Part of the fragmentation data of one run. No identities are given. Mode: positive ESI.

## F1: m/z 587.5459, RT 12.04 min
'165.090' '4.0'
'175.032' '6.3'
'177.050' '4.3'
'180.953' '4.3'
'191.029' '6.0'
'195.058' '4.2'
'200.004' '4.4'
'216.931' '4.1'
'246.048' '4.1'
'273.918' '4.1'
'282.902' '4.0'
'315.201' '5.5'
'459.271' '4.1'
'587.548' '100.0'

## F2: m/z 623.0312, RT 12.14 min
'248.978' '8.6'
'351.958' '11.2'
'393.970' '21.8'
'413.985' '14.3'
'415.972' '8.6'
'455.983' '15.2'
'457.987' '13.3'
'475.989' '18.5'
'477.987' '41.7'
'478.981' '10.7'
'540.006' '100.0'
'541.013' '11.5'
'558.011' '27.0'
'623.032' '91.6'

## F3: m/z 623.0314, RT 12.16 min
'287.947' '9.9'
'289.946' '11.1'
'331.949' '14.8'
'373.964' '12.5'
'393.973' '33.0'
'413.979' '19.2'
'415.965' '14.3'
'455.986' '33.4'
'475.993' '32.9'
'477.988' '49.0'
'540.007' '100.0'
'558.018' '52.1'
'559.017' '11.6'
'623.031' '97.3'

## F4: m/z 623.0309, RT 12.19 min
'331.956' '11.3'
'353.953' '9.6'
'393.968' '28.9'
'413.974' '19.5'
'415.970' '10.2'
'455.985' '18.6'
'457.982' '10.7'
'475.995' '22.2'
'477.989' '47.7'
'478.986' '10.5'
'540.003' '100.0'
'541.005' '13.2'
'558.019' '34.3'
'623.031' '94.0'

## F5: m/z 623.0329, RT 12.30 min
'289.944' '6.8'
'309.952' '5.8'
'331.954' '12.3'
'351.959' '8.6'
'393.969' '24.0'
'413.975' '10.9'
'415.972' '11.2'
'455.989' '14.9'
'475.992' '21.4'
'477.989' '40.7'
'540.007' '100.0'
'541.005' '9.4'
'558.015' '34.4'
'623.031' '90.1'

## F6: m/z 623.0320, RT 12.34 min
'289.944' '9.6'
'331.953' '13.9'
'351.961' '10.0'
'393.967' '21.2'
'413.975' '16.4'
'415.972' '17.3'
'455.987' '21.2'
'457.985' '8.3'
'475.996' '26.5'
'477.987' '43.6'
'540.006' '100.0'
'541.005' '13.5'
'558.014' '31.0'
'623.031' '89.7'

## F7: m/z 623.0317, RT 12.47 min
'289.943' '9.3'
'331.954' '12.5'
'351.960' '9.6'
'393.970' '21.4'
'413.978' '17.7'
'415.972' '14.4'
'455.987' '20.8'
'457.983' '8.3'
'475.994' '27.0'
'477.990' '46.2'
'540.006' '100.0'
'541.008' '12.0'
'558.016' '33.6'
'623.032' '94.7'

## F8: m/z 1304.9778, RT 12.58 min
'582.020' '11.9'
'602.023' '7.8'
'663.941' '4.0'
'681.953' '15.3'
'683.952' '32.3'
'685.943' '13.1'
'701.963' '100.0'
'702.964' '12.6'
'703.958' '38.2'
'711.957' '10.7'
'713.962' '5.4'

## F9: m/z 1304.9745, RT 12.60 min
'582.013' '11.6'
'602.029' '7.8'
'681.959' '15.9'
'683.953' '40.2'
'684.950' '4.8'
'685.952' '13.5'
'701.964' '100.0'
'702.964' '17.6'
'703.960' '50.4'
'704.966' '5.3'
'711.965' '13.2'
'713.954' '8.6'

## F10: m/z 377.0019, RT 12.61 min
'113.963' '11.9'
'115.961' '39.8'
'131.975' '22.5'
'133.971' '100.0'
'151.982' '36.5'
'210.924' '8.8'
'218.892' '8.3'
'261.324' '8.7'
'282.891' '14.3'
'311.950' '8.9'
'331.928' '7.8'
'331.954' '11.2'
'333.946' '12.7'
'373.966' '8.7'

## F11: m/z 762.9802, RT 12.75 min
'455.987' '12.3'
'502.007' '15.3'
'540.009' '28.4'
'598.017' '15.0'
'602.023' '71.0'
'622.040' '14.6'
'677.964' '91.7'
'678.958' '24.4'
'693.967' '18.8'
'695.974' '100.0'
'705.974' '13.5'
'721.955' '72.9'
'722.948' '13.0'
'739.964' '36.5'

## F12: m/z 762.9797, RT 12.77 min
'540.014' '49.9'
'598.020' '15.9'
'602.020' '91.9'
'622.024' '21.6'
'647.967' '17.5'
'675.967' '23.2'
'677.966' '76.3'
'678.973' '34.8'
'693.962' '17.1'
'695.974' '80.7'
'696.993' '21.9'
'719.955' '15.1'
'721.954' '100.0'
'739.965' '60.3'

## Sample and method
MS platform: maXis
This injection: run type: blank
Dataset: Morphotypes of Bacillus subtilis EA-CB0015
